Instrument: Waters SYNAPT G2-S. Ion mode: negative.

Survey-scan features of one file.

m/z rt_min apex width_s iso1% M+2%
187.072 0.77 8.2e3 5 - -
191.020 0.79 1.6e6 6 5 1
111.008 0.79 7.7e5 6 3 -
254.982 0.79 1.4e5 5 6 -
175.025 0.79 2.8e4 5 6 -
130.998 0.79 8.9e3 7 - -
405.029 0.80 2.3e4 9 13 4
421.003 0.80 1.0e4 9 - -
129.019 0.82 5.2e4 8 5 -
147.030 0.84 3.3e4 4 5 -
467.092 0.84 3.1e4 4 17 10
243.063 0.85 7.6e4 3 - -
153.030 0.85 3.4e4 3 - -
257.114 0.85 1.3e4 3 - -
217.035 0.87 1.7e4 4 8 -
199.025 0.87 1.1e4 4 - -
155.035 0.87 8.2e3 4 - -
245.078 0.87 5.7e3 3 - -
167.021 0.89 2.1e5 3 - -
362.051 0.89 1.6e4 3 - -
124.015 0.89 1.3e4 3 - -
174.989 0.89 1.1e4 3 - -
323.029 0.89 1.0e4 3 - -
424.050 0.89 8.7e3 7 21 19
346.056 0.89 7.3e3 3 - -
203.997 0.91 4.8e4 3 - -
180.033 0.91 4.2e4 4 - -
351.057 0.91 2.3e4 6 15 -
177.040 0.91 2.2e4 5 - -
369.104 0.91 1.4e4 3 14 -
204.051 0.91 7.9e3 5 - -
128.035 0.91 6.5e3 6 - -
287.041 0.91 6.2e3 6 - -
293.034 0.92 3.8e4 4 9 -
343.079 0.92 3.6e4 5 12 2
249.007 0.92 2.1e4 5 - -
264.001 0.95 8.1e3 4 - -
173.009 0.97 5.6e4 6 6 -
129.019 0.97 5.0e4 7 5 1
204.981 0.99 1.6e4 9 6 5
115.040 1.02 1.6e4 6 5 -
220.977 1.02 7.8e3 4 - -
344.041 1.02 6.5e3 3 8 -
159.030 1.04 4.7e4 5 6 1
249.008 1.04 2.6e4 3 10 -
188.056 1.04 1.6e4 4 8 -
455.088 1.04 6.4e3 6 - -
359.099 1.05 1.5e4 3 13 -
285.062 1.05 1.2e4 4 13 -
189.040 1.05 6.0e3 4 - -
125.024 1.07 1.2e4 4 9 -
187.025 1.07 7.2e3 4 8 -
222.992 1.09 1.0e5 3 6 -
157.014 1.09 5.2e4 5 5 -
175.025 1.09 3.3e4 5 6 1
205.036 1.09 3.3e4 5 8 -
330.083 1.09 1.2e4 5 14 -
260.024 1.11 1.2e5 4 8 4
317.052 1.11 6.5e3 4 - -
269.126 1.13 6.5e4 5 11 -
147.030 1.13 5.7e4 5 5 -
245.114 1.13 1.9e4 4 8 -
117.019 1.13 8.9e3 5 - -
174.077 1.13 8.4e3 5 - -
319.067 1.13 6.7e3 5 - -
581.174 1.13 6.0e3 5 32 7
481.072 1.15 7.7e3 3 19 -
263.023 1.17 5.1e4 4 10 -
250.059 1.17 7.2e3 3 13 -
634.072 1.17 6.8e3 3 - -
302.089 1.19 9.9e3 4 17 -
524.114 1.19 6.5e3 4 - -
206.997 1.19 6.1e3 4 - -
204.981 1.20 1.5e4 4 6 -
192.981 1.20 1.4e4 4 - -
507.137 1.20 7.7e3 4 - -
200.056 1.20 5.8e3 4 - -
381.014 1.22 7.4e4 4 11 5
301.057 1.22 1.0e4 4 9 -
440.084 1.22 6.6e3 4 - -
402.996 1.22 5.8e3 4 - -
265.120 1.24 1.0e5 4 12 -
244.999 1.25 2.4e4 11 - -
389.109 1.25 1.6e4 4 16 -
565.082 1.25 1.6e4 4 21 -
227.067 1.25 7.8e3 4 - -
279.996 1.27 2.8e5 5 7 -
218.997 1.27 2.8e4 6 8 6
173.009 1.27 1.1e4 8 - -
129.019 1.27 9.1e3 8 7 -
424.039 1.29 1.2e5 5 - -
324.073 1.29 6.9e4 5 12 2
161.045 1.29 4.7e4 5 6 -
143.035 1.29 7.5e3 5 - -
267.074 1.33 2.3e4 3 - -
328.046 1.35 3.2e4 3 13 -
275.023 1.35 2.1e4 4 - -
174.077 1.35 6.1e3 4 - -
204.981 1.37 8.7e5 4 5 3
188.002 1.37 1.1e5 3 5 -
